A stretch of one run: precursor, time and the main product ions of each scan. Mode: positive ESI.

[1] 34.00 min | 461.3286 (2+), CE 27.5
# dominant (above 40% of base peak)
89.0604; 133.0863; 135.1172
# intermediate (10-40%)
66.3086; 66.3100; 80.9485; 83.0864; 96.9644; 107.0862; 121.1017; 149.1176; 177.1129; 191.1801
# minor (below 10%)
66.3064; 87.0449; 95.0862; 107.0710; 109.1017; 119.0863; 134.0897; 136.1207; 149.1330; 195.1236; 220.9351; 231.8896; 239.1504; 283.1769; 314.2771; 327.2021; 371.2291; 426.2955; 573.9188; 735.0595; 768.8743; 777.3435; 814.3994

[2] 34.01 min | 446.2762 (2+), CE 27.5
# dominant (above 40% of base peak)
66.3076; 96.9632; 129.0550; 147.0657; 201.1126; 211.1337; 229.1438
# intermediate (10-40%)
66.0048; 66.3096; 66.3110; 71.0499; 76.7828; 83.0862; 87.0447; 89.0605; 111.0446; 135.1171; 171.1020; 173.0814; 183.1022; 193.1234; 241.3858; 271.1909; 283.1907; 285.2434; 310.8522; 313.2756; 329.1593; 354.9821; 357.1929; 359.6188; 411.2410; 411.3113; 429.2490; 646.8029; 708.5769

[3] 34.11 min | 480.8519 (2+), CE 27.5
# dominant (above 40% of base peak)
90.9774; 282.9058; 300.9161; 342.9634
# intermediate (10-40%)
95.0862; 96.9651; 220.9346; 350.8934
# minor (below 10%)
67.0551; 69.0708; 81.0707; 83.0864; 89.0606; 90.5916; 96.9622; 97.1018; 109.1018; 123.0810; 123.1172; 125.0967; 131.0396; 133.0862; 135.1169; 157.5423; 187.0973; 244.2381; 323.9324; 338.9955; 390.4789; 410.9519; 453.8907; 459.3689; 668.5431; 773.0423; 864.5313; 914.8199

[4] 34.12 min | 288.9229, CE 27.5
# dominant (above 40% of base peak)
90.9774
# intermediate (10-40%)
220.9352
# minor (below 10%)
65.9708

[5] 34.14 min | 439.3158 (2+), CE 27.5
# dominant (above 40% of base peak)
65.8857; 89.0604; 133.0863; 135.1172
# intermediate (10-40%)
65.8838; 81.0707; 83.0863; 95.0862; 96.9627; 96.9660; 107.0861; 109.1018; 121.1017; 149.1176; 177.1127; 191.1797; 239.1496; 283.1760; 327.2014; 371.1636
# minor (below 10%)
69.0708; 71.0864; 85.1019; 93.0705; 123.1174; 136.1204; 145.0863; 169.2246; 195.1239; 225.6080; 363.5352; 371.2286; 757.4023; 774.6191; 805.5584; 829.1917

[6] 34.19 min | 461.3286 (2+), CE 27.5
# dominant (above 40% of base peak)
89.0604; 133.0862; 135.1171
# intermediate (10-40%)
66.3064; 66.3088; 96.9625; 96.9656; 107.0862; 121.1017; 149.1175; 177.1128; 191.1797
# minor (below 10%)
66.3102; 71.0864; 80.9486; 83.0862; 87.0448; 94.9709; 107.0709; 109.1016; 113.7285; 149.1331; 157.6250; 179.9900; 206.4293; 239.1496; 283.1765; 352.6541; 363.6330; 364.0630; 397.8483; 406.5266; 433.8277; 641.7281; 672.5433; 757.6096

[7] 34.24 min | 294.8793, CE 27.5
# dominant (above 40% of base peak)
164.9209
# intermediate (10-40%)
286.9492
# minor (below 10%)
57.0707; 59.0500; 67.0550; 69.0707; 81.0706; 83.0862; 90.9772; 93.0704; 95.0861; 96.9224; 96.9645; 107.0860; 109.0653; 109.1016; 119.0861; 121.1013; 133.1015; 137.0600; 137.0966; 141.1276; 153.1279; 165.0913; 167.1433; 193.1590; 226.8917; 244.9021; 259.2062; 267.9170; 277.2171

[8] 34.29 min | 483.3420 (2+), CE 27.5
# dominant (above 40% of base peak)
89.0603; 133.0862; 135.1172
# intermediate (10-40%)
80.9486; 81.0706; 83.0861; 90.9773; 96.9641; 97.1017; 107.0709; 107.0860; 109.1016; 121.1016; 125.0965; 149.1177; 177.1125; 191.1798; 288.9218
# minor (below 10%)
69.0708; 71.0864; 72.9692; 73.9576; 85.1018; 95.0862; 107.9676; 117.0910; 127.4692; 137.6674; 153.9387; 189.1121; 189.6839; 356.3666; 356.8488; 374.8606; 409.7784; 545.0346

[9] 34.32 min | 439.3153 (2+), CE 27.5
# dominant (above 40% of base peak)
65.8856; 89.0604; 133.0863; 135.1172
# intermediate (10-40%)
69.0707; 81.0707; 83.0862; 95.0861; 96.9644; 107.0710; 107.0861; 109.1017; 121.1018; 149.1328; 177.1125; 191.1799; 239.1500; 371.1637
# minor (below 10%)
66.3850; 68.0017; 71.0864; 85.1021; 97.1017; 136.1205; 145.0866; 149.1175; 164.9210; 253.5569; 283.1758; 318.8459; 327.2042; 342.8688; 385.2122; 630.8242; 757.4707; 780.7538

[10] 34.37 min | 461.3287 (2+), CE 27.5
# dominant (above 40% of base peak)
65.7686; 89.0604; 133.0863; 135.1171
# intermediate (10-40%)
80.9486; 83.0863; 96.9639; 109.1017; 119.0859; 121.1015; 149.1178; 177.1124; 191.1801; 327.2011
# minor (below 10%)
70.0717; 71.5834; 87.0448; 93.0704; 97.4002; 97.9994; 107.0707; 107.0859; 124.0811; 149.1329; 151.0971; 155.0266; 180.4107; 283.1752; 286.2459; 314.2781; 347.1844; 353.5558; 371.2256; 507.1851; 553.4755; 652.2151

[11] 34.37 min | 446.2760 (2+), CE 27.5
# dominant (above 40% of base peak)
66.3001; 66.3021; 96.9648; 129.0550; 147.0654; 201.1125; 211.1333; 229.1441; 429.2499
# intermediate (10-40%)
83.0862; 89.0605; 101.0604; 103.0397; 111.0447; 133.0864; 135.1174; 147.1257; 171.1018; 177.1126; 183.1025; 188.2820; 220.9357; 254.7283; 263.3574; 283.1906; 289.2015; 313.2734; 321.1938; 339.1802; 360.2863; 364.3282; 411.2371; 411.3102; 437.5397; 469.0530; 583.1833

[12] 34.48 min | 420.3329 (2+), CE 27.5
# dominant (above 40% of base peak)
135.1172; 191.1799; 195.1232
# intermediate (10-40%)
66.2461; 83.0863; 89.0604; 90.9773; 95.0862; 107.0862; 109.1018; 121.1016; 133.0862; 149.1328; 151.0968; 153.1277; 209.1905; 294.8789
# minor (below 10%)
59.0501; 60.0818; 69.0707; 80.9486; 93.0705; 96.9620; 96.9647; 97.0656; 107.0708; 125.0962; 164.9213; 177.1125; 202.1159; 318.8462; 344.9502; 360.8928; 382.2715; 392.4733; 695.4078

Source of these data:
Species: Homo sapiens
MS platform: Thermo Q Exactive Orbitrap
This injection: clinical group: healthy; material: adipose tissue; extract: hexane phase (neutral lipids); chromatography: Reversed phase; Thermo Accucore C18 (150 x 2.1mm,2.6um); sample source: Abdominal WAT; extraction phase: HEX
Data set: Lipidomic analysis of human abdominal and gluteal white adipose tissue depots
